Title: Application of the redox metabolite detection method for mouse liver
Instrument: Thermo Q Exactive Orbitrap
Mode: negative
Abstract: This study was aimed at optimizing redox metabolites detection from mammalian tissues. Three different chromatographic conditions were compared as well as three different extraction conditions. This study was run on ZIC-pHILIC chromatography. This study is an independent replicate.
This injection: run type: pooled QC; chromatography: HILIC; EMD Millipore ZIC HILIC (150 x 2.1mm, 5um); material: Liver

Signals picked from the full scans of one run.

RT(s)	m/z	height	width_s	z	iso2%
709	611.147	6.7e6	12	1	9
709	305.069	3.2e6	12	2	-
709	96.960	8.8e5	9	-	-
709	633.129	7.0e5	15	1	11
711	89.024	5.6e5	20	-	-
716	191.020	8.8e5	13	1	-
718	108.004	7.5e5	11	-	-
720	135.971	4.2e5	28	-	-
721	458.903	4.4e5	68	-	-
722	122.991	1.2e6	11	-	-
722	89.024	6.5e5	39	-	-
722	213.982	4.3e5	31	-	-
727	197.977	8.8e5	17	-	-
729	182.964	7.9e5	650	-	-
729	197.996	7.8e5	28	1	-
729	110.991	6.2e5	26	-	-
729	197.999	3.8e5	24	1	-
731	197.987	1.4e8	26	1	5
731	153.997	1.8e7	26	1	4
731	152.989	3.4e6	22	1	5
731	106.996	2.5e6	20	1	5
731	123.999	1.9e6	26	-	-
731	143.108	6.9e5	68	-	-
731	198.986	6.6e5	26	-	-
733	122.991	1.5e6	11	-	-
733	108.004	1.1e6	17	-	-
733	197.978	1.1e6	20	-	-
733	151.994	9.2e5	26	-	-
733	219.969	7.4e5	26	1	-
733	107.991	4.2e5	24	-	-
744	394.966	2.4e6	6	1	9
744	94.981	1.9e6	35	-	-
755	394.966	5.4e6	4	1	7
755	135.971	4.5e5	15	-	-
755	306.986	4.2e5	4	1	-
764	135.971	4.0e5	9	1	6
770	94.981	2.0e6	237	-	-
770	131.083	4.4e5	24	1	-
775	89.024	5.0e5	18	-	-
784	394.966	2.0e6	9	1	7
805	394.965	1.4e6	6	1	9
808	91.022	8.3e5	15	-	-
812	172.958	5.2e5	316	-	-
819	135.971	4.4e5	33	-	-
820	394.965	3.4e6	4	1	8
826	394.965	5.5e6	4	1	8
830	89.024	5.5e5	11	-	-
843	145.098	6.8e5	26	1	-
845	394.965	1.0e7	3	1	8
845	175.025	7.3e6	12	1	1
845	197.987	2.1e6	12	1	4
845	153.997	9.9e5	6	1	4
845	306.985	7.3e5	3	1	9
845	135.971	5.4e5	26	-	-
846	89.024	4.6e5	6	-	-
850	143.108	6.2e5	107	-	-
863	394.966	1.1e7	3	1	8
863	153.997	1.0e6	6	1	-
863	306.985	8.3e5	3	1	-
863	89.024	4.5e5	27	-	-
863	257.981	3.7e5	3	-	-
871	394.966	5.5e6	3	1	8
871	153.997	6.0e5	6	-	-
871	135.971	4.6e5	11	-	-
871	306.986	4.6e5	3	1	7
878	394.966	4.4e6	5	1	8
878	306.986	3.6e5	4	1	9
886	135.971	3.9e5	6	-	-
899	89.024	4.7e5	21	-	-
901	135.971	4.1e5	15	-	-
904	91.022	9.1e5	45	1	3
904	143.108	5.8e5	213	-	-
907	394.966	3.0e6	4	1	8
907	175.025	2.8e6	8	-	-
917	91.022	8.1e5	24	-	-
932	89.024	4.2e5	9	-	-
937	89.025	4.0e5	17	-	-
949	394.966	1.1e6	6	1	9
949	135.971	3.8e5	8	-	-
955	394.966	1.1e6	5	1	-
955	91.022	8.3e5	41	-	-
957	175.025	1.4e6	6	1	-
963	135.971	4.3e5	8	-	-
964	394.965	1.6e6	3	1	9
970	135.971	4.1e5	29	-	-
973	89.024	4.3e5	41	1	-
1008	94.981	1.6e6	72	-	-
1008	135.971	3.7e5	26	-	-
1011	394.966	1.5e6	30	-	-
1011	89.024	4.2e5	38	1	-
1028	175.025	9.1e5	12	-	-
1043	135.971	3.8e5	11	-	-
1046	91.022	8.4e5	21	-	-
1046	89.024	3.7e5	12	-	-
1061	89.024	3.9e5	8	-	-
1062	91.022	7.3e5	14	-	-
1073	89.024	3.7e5	11	-	-
1074	175.025	3.2e6	6	1	-
1074	394.966	2.3e6	3	1	8
1074	197.987	5.9e5	6	1	-
